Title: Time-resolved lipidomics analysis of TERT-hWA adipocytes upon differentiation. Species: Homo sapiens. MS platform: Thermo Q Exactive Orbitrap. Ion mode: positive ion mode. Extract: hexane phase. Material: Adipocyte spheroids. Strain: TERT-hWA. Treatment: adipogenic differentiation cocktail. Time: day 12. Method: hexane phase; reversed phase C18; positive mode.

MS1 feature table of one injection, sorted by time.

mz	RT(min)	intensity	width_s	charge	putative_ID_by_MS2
300.2019	0.77	1.5e7	11	1	C12H26O7 [M+NH4]+
256.1757	0.77	9.7e6	8	1	C10H22O6 [M+NH4]+
344.2281	0.77	8.7e6	11	1	C14H30O8 [M+NH4]+
283.1754	0.77	5.2e6	11	1
284.2070	0.77	5.1e6	8	1
388.2544	0.77	4.4e6	11	-
432.2809	0.77	3.0e6	11	-
261.1120	0.77	2.2e6	8	-
284.1877	0.77	2.1e6	8	-
328.2331	0.77	1.7e6	19	1
476.3071	0.77	1.6e6	11	-
328.2133	0.77	1.3e6	8	-
314.1812	0.77	1.1e6	8	-
520.3334	0.77	1.1e6	8	-	C22H50NO12+
402.2338	0.77	9.1e5	8	1
446.2603	0.77	6.3e5	8	-
416.2496	0.77	6.2e5	8	-
270.1550	0.77	5.1e5	8	-
460.2755	0.77	4.0e5	8	-
264.1445	0.82	6.9e6	8	1	C11H22NO6+
318.1527	0.82	5.3e6	8	1
328.1969	0.82	3.3e6	11	-	C13H30NO8+
284.1708	0.82	3.3e6	11	-	C11H26NO7+
314.2176	0.82	3.1e6	11	-
341.2286	0.82	2.6e6	8	1
270.1915	0.82	2.5e6	11	-
272.1108	0.82	2.5e6	8	-
267.1442	0.82	2.4e6	8	-	C11H23O7+
358.2436	0.82	1.9e6	8	-
312.2020	0.82	1.8e6	8	-	C13H30NO7+
268.1758	0.82	1.6e6	8	-
298.1864	0.82	1.4e6	11	-	C12H28NO7+
402.2703	0.82	1.2e6	11	-
254.1965	0.82	1.2e6	8	-
298.2228	0.82	9.7e5	8	-
356.2284	0.82	8.4e5	8	-
372.2231	0.82	8.4e5	11	-
254.1601	0.82	7.2e5	11	-
386.2389	0.82	7.0e5	11	1	C16H36NO9+
446.2966	0.82	6.5e5	11	-
282.1914	0.82	5.7e5	11	-
342.2487	0.82	5.5e5	8	-
332.1682	0.86	5.0e6	8	-
251.1856	0.86	2.5e6	11	1	C12H27O5+
286.1264	0.86	2.1e6	8	-
268.2121	0.86	1.5e6	8	-
322.2380	0.86	1.2e6	8	-	C19H32NO3+
342.2126	0.86	1.0e6	14	1
296.2434	0.86	9.3e5	8	-
312.2382	0.86	6.1e5	8	-	C14H34NO6+
400.2182	0.86	5.3e5	8	-	C16H34NO10+
285.1676	0.86	5.1e5	8	-
280.2275	0.86	4.4e5	8	-
273.1674	0.86	4.4e5	11	-
308.2434	0.86	4.2e5	8	-
252.2172	0.91	3.0e6	8	-
322.1863	0.91	7.7e5	11	1
323.2179	0.91	6.2e5	8	-
353.2284	0.95	1.1e6	8	-
262.1288	0.95	9.3e5	8	-	C11H20NO6+
257.1287	1.00	7.5e5	8	-	C15H17N2O2+
329.0053	1.00	6.6e5	14	-
327.0083	1.00	6.6e5	14	-
279.0936	1.00	5.0e5	14	-
375.3373	1.00	4.4e5	14	-	C24H43N2O+
372.0663	1.00	4.2e5	11	-
374.0633	1.00	4.0e5	11	-
318.1914	1.09	4.6e5	11	-	C15H28NO6+
354.2854	1.31	1.8e6	8	1	C17H40NO6+
348.2384	1.40	5.7e6	11	1
320.2071	1.40	5.2e6	11	1	C15H30NO6+
325.1625	1.40	4.0e5	13	-
294.2068	1.49	7.2e6	11	1	C17H28NO3+
322.2379	1.49	6.6e6	11	1
277.1802	1.49	4.6e5	11	-
267.1958	1.58	2.9e6	11	1	C16H27O3+
312.2536	1.58	1.3e6	11	1
358.2016	1.62	1.8e6	14	1
313.1437	1.62	9.0e5	14	1
267.1723	1.80	1.7e6	14	1
312.2301	1.80	7.1e5	11	1
279.1594	1.85	7.7e6	11	1	C16H23O4+
324.2171	1.85	6.8e6	11	1	C18H30NO4+
301.1413	1.85	1.7e6	11	1
406.2804	1.85	4.1e5	16	1
399.2511	1.89	6.3e5	11	-	C18H40O7P+
776.5737	1.94	4.0e5	14	1
732.5475	1.98	6.3e5	13	1
688.5213	2.03	9.0e5	14	1
644.4951	2.07	1.2e6	13	1	C32H70NO11+
600.4688	2.12	1.7e6	16	1
556.4426	2.16	2.1e6	16	1
344.2353	2.16	4.7e5	11	1
512.4163	2.25	2.5e6	13	1	C26H58NO8+
590.4268	2.25	5.6e5	16	1
468.3900	2.30	2.8e6	16	1
546.4006	2.30	1.1e6	16	1	C29H56NO8+
448.2910	2.30	8.0e5	11	1
403.2330	2.30	4.0e5	11	-
424.3636	2.38	3.1e6	16	1
502.3743	2.38	2.5e6	13	1	C27H52NO7+
458.3481	2.43	2.9e6	16	1
380.3373	2.43	2.4e6	16	1
486.3794	2.43	4.7e5	16	1
408.3688	2.47	5.9e5	16	1
414.3218	2.52	2.7e6	16	1	C23H44NO5+
336.3110	2.52	1.5e6	16	1
442.3532	2.52	8.1e5	16	1
364.3423	2.52	8.0e5	16	1
370.2955	2.56	1.5e6	16	1	C21H40NO4+
398.3269	2.56	9.5e5	16	1
343.2034	2.61	1.9e6	14	1	C18H32O4P+
388.2615	2.61	1.6e6	14	1
320.3162	2.61	4.8e5	16	1
512.4166	2.93	4.9e5	16	1	C26H58NO8+
468.3903	3.01	6.1e5	16	1	C24H54NO7+
424.3639	3.06	7.1e5	16	1
380.3374	3.19	7.5e5	13	1
336.3110	3.28	7.3e5	16	1
275.2584	3.37	4.3e5	16	1
320.3163	3.37	4.1e5	16	1
315.2321	3.46	2.4e6	11	1
472.3640	3.46	4.0e5	13	1
360.3111	3.59	8.9e5	11	1
315.2531	3.59	5.1e5	11	1	Dibutyl sebacate, C18H34O4 [M+H]+
404.3011	3.90	9.3e7	11	1	C21H42NO6+
432.3324	3.90	7.3e7	11	1
409.2562	3.90	2.5e7	11	1
271.1905	3.90	7.4e6	11	1	C15H27O4+
425.2305	3.90	6.9e6	11	1
418.3166	3.90	1.1e6	11	-
460.3633	3.90	4.7e5	8	1
374.2693	4.04	1.1e6	11	1	C23H36NO3+
402.3009	4.04	8.7e5	11	-
367.2272	4.17	3.4e6	24	1	C24H31O3+
412.2851	4.17	2.7e6	14	1
389.2092	4.17	6.0e5	11	1
384.2538	4.17	5.2e5	11	1	C24H34NO3+
452.3952	4.31	4.5e5	24	1
408.3690	4.44	5.0e5	27	1
364.3425	4.58	4.7e5	19	1
448.3215	5.20	1.2e6	8	1
628.1955	5.25	4.6e5	16	1
284.2950	5.38	1.7e6	16	1
634.4475	5.38	1.2e6	11	1
571.3791	5.38	5.9e5	11	1
436.3426	5.56	2.4e7	16	1
391.2846	5.56	2.4e7	19	1
413.2666	5.56	1.1e7	19	1
429.2407	5.56	2.7e6	16	1
803.5437	5.56	1.0e6	11	1
454.2932	5.56	5.5e5	16	1
492.4053	5.56	4.7e5	19	1
416.3737	5.74	2.9e7	11	1
371.3159	5.74	2.7e7	11	1	Di(2-ethylhexyl) adipate, C22H42O4 [M+H]+
393.2977	5.74	1.7e7	11	1
388.3425	5.74	1.2e7	11	1	C22H46NO4+
409.2719	5.74	2.3e6	11	1
763.6063	5.74	1.2e6	8	-	C44H84NaO8+
783.5751	5.74	8.7e5	11	1
259.1906	5.74	6.4e5	13	1
402.3580	5.74	6.3e5	11	1
442.3317	5.79	5.5e5	8	1
470.3635	5.79	5.1e5	11	1
425.3054	5.79	4.7e5	14	1	C28H41O3+
590.3976	5.83	5.6e5	57	1
338.3420	6.01	4.2e5	13	1
504.3607	6.10	4.7e6	57	1
476.3294	6.10	2.9e6	54	1
459.3027	6.10	9.6e5	54	1
481.2847	6.10	8.2e5	49	1
702.2142	6.10	4.3e5	13	1
464.3741	6.33	2.1e6	48	1
419.3161	6.33	1.9e6	48	1	C26H43O4+
441.2981	6.33	1.4e6	46	1
457.2720	6.33	4.0e5	45	1
548.3871	6.51	6.0e6	11	1
503.3291	6.51	4.1e6	11	1
520.3558	6.51	2.4e6	11	1
442.3320	6.51	1.6e6	11	1	C28H44NO3+
470.3636	6.51	1.2e6	11	1
425.3055	6.51	9.6e5	11	1	C28H41O3+
525.3111	6.51	7.5e5	8	1
604.4497	6.51	6.2e5	8	1
450.3373	6.51	4.7e5	11	1	C30H44NO2+
312.3264	6.73	8.0e5	19	1
478.3899	6.82	1.9e6	32	1
433.3320	6.82	1.6e6	32	1
455.3138	6.82	1.3e6	32	1
338.3420	6.82	4.1e5	13	1	C22H44NO+
552.1976	6.99	5.5e5	32	1
647.4231	7.13	6.6e5	11	1
710.4915	7.13	4.9e5	11	1
492.4053	7.31	1.7e7	40	1	C30H54NO4+
485.3034	7.31	3.4e6	40	1
534.3949	7.31	5.5e5	13	1
447.3474	7.35	2.0e7	38	1
469.3294	7.35	1.3e7	38	1
915.6692	7.35	1.4e6	19	1
616.4367	7.44	7.3e5	11	1
548.4679	7.62	4.9e5	40	1
425.3632	7.67	5.2e5	38	1	DINCH, C26H48O4 [M+H]+
470.4210	7.71	4.9e5	35	1
461.3633	7.76	2.3e6	32	1	C29H49O4+
506.4212	7.76	2.2e6	35	1	C31H56NO4+
483.3453	7.80	1.9e6	32	1
499.3192	7.80	5.1e5	30	1
626.2168	8.20	6.6e5	19	1
553.3911	8.38	7.5e5	13	1
531.4091	8.38	5.6e5	13	1
559.4342	9.24	1.0e6	14	1
554.4790	9.24	6.6e5	14	1	DG 30:2, C33H60O5 [M+NH4]+
547.4002	9.34	2.3e6	14	1
616.4369	9.34	2.3e6	13	1
571.3788	9.34	2.2e6	13	1
569.3820	9.34	1.7e6	14	1
592.4581	9.34	1.1e6	14	1
588.4057	9.34	5.6e5	11	1
585.3560	9.34	4.6e5	14	1
609.3349	9.34	4.1e5	11	1
738.5230	9.34	4.1e5	14	1
593.3610	9.34	4.0e5	11	1
536.1665	9.51	2.1e6	19	1
514.3087	10.01	9.9e5	13	1
301.1414	10.19	5.9e5	288	-
571.3792	10.23	9.7e5	14	1
509.5052	10.23	5.1e5	19	1	C32H65N2O2+
616.4372	10.23	4.9e5	11	1
658.5204	10.32	1.1e6	13	1
630.4892	10.32	5.3e5	13	1
376.3961	10.32	5.0e5	13	1
531.4419	10.32	4.8e5	21	1	C34H59O4+
513.3715	10.41	8.9e5	13	1
587.4650	10.50	7.1e6	11	1	C35H64NaO5+
561.4495	10.50	1.8e6	11	1
603.4389	10.50	1.5e6	11	1
610.5411	10.50	1.1e6	11	1
582.5097	10.54	6.6e6	11	1	DG 32:2, C35H64O5 [M+NH4]+
556.4939	10.54	1.1e6	21	1	DG 30:1, C33H62O5 [M+NH4]+
563.4676	10.59	4.8e5	11	1	C35H63O5+
708.5112	10.63	5.7e7	16	1
685.4352	10.63	2.0e7	19	1
723.5098	10.63	5.8e6	13	1
750.5578	10.63	5.2e6	16	1
736.5422	10.63	3.1e6	16	1
726.4617	10.63	1.7e6	19	1
663.3957	10.63	1.0e6	13	1
778.5905	10.63	1.0e6	16	1
680.4193	10.63	8.4e5	11	1
663.4072	10.63	7.9e5	13	1
680.4319	10.63	6.2e5	11	-
753.4237	10.63	5.6e5	16	1
663.4540	10.68	1.2e8	13	1	Tris(2,4-di-tert-butylphenyl)phosphate, C42H63O4P [M+H]+
680.4802	10.68	1.1e8	13	1
764.5737	10.68	1.4e7	16	1
694.4957	10.68	2.0e6	19	1
722.5274	10.68	7.3e5	19	-
824.5224	10.68	7.0e5	16	1
792.6057	10.68	4.9e5	16	1
708.5759	10.68	4.0e5	19	1
701.4094	10.72	4.1e6	21	1
610.1845	10.77	6.8e6	16	1
537.3958	11.08	7.2e5	14	1
532.4404	11.08	4.3e5	14	1
624.5207	11.13	2.0e6	16	1	C37H66O6 [M+NH4]+
629.4763	11.13	1.3e6	16	1
652.5522	11.13	7.0e5	16	1
598.5052	11.13	6.5e5	27	1	C35H64O6 [M+NH4]+
645.4501	11.13	5.1e5	16	1
603.4606	11.13	4.5e5	27	1
741.5650	11.31	6.1e5	19	1
736.6096	11.31	5.4e5	19	1	C44H82NO7+
537.5362	11.75	1.3e7	16	1
559.5180	11.75	6.8e6	16	1
582.5939	11.75	5.3e6	16	1
638.6565	11.75	6.6e5	19	1
575.4917	11.75	5.9e5	16	1
684.2034	11.84	8.1e6	13	1
632.5041	11.84	1.7e6	13	1
660.5352	11.84	9.8e5	13	1
653.4336	11.84	7.5e5	11	1
615.4965	11.88	3.2e6	16	1
610.5410	11.88	2.8e6	13	1
631.4703	11.88	7.6e5	16	1
750.5457	11.98	2.2e6	11	1
722.5146	11.98	2.0e6	13	1
727.4698	11.98	1.4e6	16	1
743.4439	11.98	5.0e5	16	1
705.4876	11.98	4.6e5	11	1
589.4808	12.02	8.6e6	16	1	C35H66O5 [M+Na]+
584.5256	12.02	6.9e6	14	1	DG 32:1, C35H66O5 [M+NH4]+
605.4548	12.02	1.7e6	16	1
436.3427	12.02	1.3e6	373	1	C26H46NO4+
679.4315	12.02	8.0e5	14	1
358.2015	12.02	4.9e5	376	-
549.4877	12.02	4.5e5	14	1	C35H65O4+
613.5602	12.02	4.4e5	11	1
563.4655	12.06	7.0e5	16	1
724.4894	12.06	6.8e5	14	1
324.2172	12.33	6.9e5	376	-	C18H30NO4+
624.2372	12.38	3.6e6	13	1
652.5519	12.47	1.7e7	13	1
657.5069	12.47	9.9e6	16	1
680.5828	12.47	5.5e6	16	1
673.4808	12.47	3.4e6	16	1
769.5958	12.56	5.4e5	22	1
764.6403	12.56	5.1e5	22	1	C46H86NO7+
626.5363	12.60	1.1e7	22	1
631.4914	12.60	6.0e6	24	1
654.5659	12.60	4.0e6	22	1
610.5407	12.60	3.4e6	14	1
605.5853	12.60	2.8e6	14	1
647.4654	12.60	2.0e6	22	1
738.6248	12.65	2.0e6	22	1
766.6558	12.65	6.3e5	19	1
743.5802	12.70	2.0e6	19	1
759.5545	12.70	5.1e5	19	1
775.4983	12.74	4.2e5	14	1
770.5427	12.78	5.7e5	16	1
600.5205	12.83	4.1e5	30	-	C35H66O6 [M+NH4]+
548.5045	12.92	1.6e8	14	1
576.5351	12.92	2.4e7	16	1
569.4333	12.92	1.5e7	22	1
553.4590	12.92	7.6e6	16	1
475.4151	12.92	5.8e6	14	1
531.4781	12.92	2.5e6	14	1
562.5197	12.92	1.4e6	16	1
419.3522	12.92	1.3e6	14	1	C27H47O3+
744.5267	12.92	6.6e5	13	1
492.4413	12.92	4.5e5	14	1	C31H58NO3+
590.5516	12.92	4.2e5	14	1
758.2223	13.06	4.5e6	14	1
643.5280	13.28	8.4e5	16	1
638.5728	13.28	7.1e5	16	1	C39H76NO5+
565.5677	13.33	8.5e6	19	1
587.5493	13.33	4.0e6	19	1
610.6254	13.33	2.7e6	16	1
666.6882	13.33	4.7e5	19	1
617.5124	13.42	2.9e6	16	1
612.5571	13.42	1.9e6	16	1	DG 34:1, C37H70O5 [M+NH4]+
633.4862	13.42	6.0e5	13	1
813.6588	13.46	5.6e5	16	1
808.7035	13.46	4.5e5	19	1
529.4627	13.46	3.9e5	16	1
591.4970	13.55	1.1e6	16	1
586.5417	13.55	5.0e5	13	-
680.5833	13.59	7.0e6	27	1	TG 38:2, C41H74O6 [M+NH4]+
685.5385	13.59	4.7e6	24	1
708.6143	13.59	2.0e6	27	1
701.5124	13.59	1.5e6	24	1
698.2558	13.64	5.1e6	13	1
771.6113	13.86	7.9e5	27	1
706.5987	13.86	5.5e5	27	1	TG 40:3, C43H76O6 [M+NH4]+
766.6559	13.91	1.1e6	19	1	C46H88NO7+
654.5676	13.95	1.0e8	13	1	C39H72O6 [M+NH4]+
659.5222	13.95	3.0e7	16	1
682.5978	13.95	2.2e7	13	1
675.4961	13.95	8.3e6	19	1
668.5821	13.95	1.1e6	13	1
738.6608	13.95	9.3e5	16	1	C45H88NO6+
381.2997	13.95	7.8e5	13	1	C23H41O4+
724.6452	13.95	6.0e5	13	1	C44H86NO6+
727.5073	13.95	5.7e5	13	1
710.6283	13.95	5.5e5	16	1
383.3154	13.95	4.4e5	13	-
696.6137	13.95	4.3e5	16	1
808.7029	13.99	4.6e5	27	1
628.5520	14.04	5.9e6	13	1	C37H70O6 [M+NH4]+
633.5075	14.04	2.3e6	13	1	C37H70O6 [M+Na]+
740.6399	14.04	5.9e5	24	1
649.4824	14.04	5.9e5	8	1
745.5949	14.08	4.4e5	19	1
832.2412	14.17	2.1e6	14	1
793.4869	14.17	1.1e6	14	1
647.4599	14.22	3.4e7	14	1
772.5586	14.22	4.2e6	14	1
777.5138	14.22	2.3e6	14	1
800.5898	14.22	7.9e5	14	1
780.5936	14.26	8.6e5	14	1
808.6244	14.26	4.7e5	14	1
785.5486	14.26	4.4e5	14	1
429.2409	14.26	4.3e5	56	1
569.4341	14.45	8.7e5	56	1
802.6064	14.45	5.7e5	13	1
868.5891	14.45	4.8e5	16	1
807.5617	14.45	4.6e5	13	1
673.5389	14.49	5.2e5	21	1
778.5784	14.53	3.3e6	13	1
806.6098	14.53	1.3e6	13	1
783.5336	14.53	9.9e5	13	1
799.5077	14.53	6.0e5	13	1
841.6901	14.62	2.7e6	16	1
836.7349	14.62	2.4e6	16	1
857.6638	14.62	5.6e5	16	1
815.6747	14.76	7.6e5	21	1
810.7191	14.76	6.2e5	24	1
708.6143	14.80	3.5e6	40	1	TG 40:2, C43H78O6 [M+NH4]+
713.5696	14.80	2.5e6	38	1
772.2749	14.80	2.2e6	16	1
839.6744	14.80	9.7e5	54	1
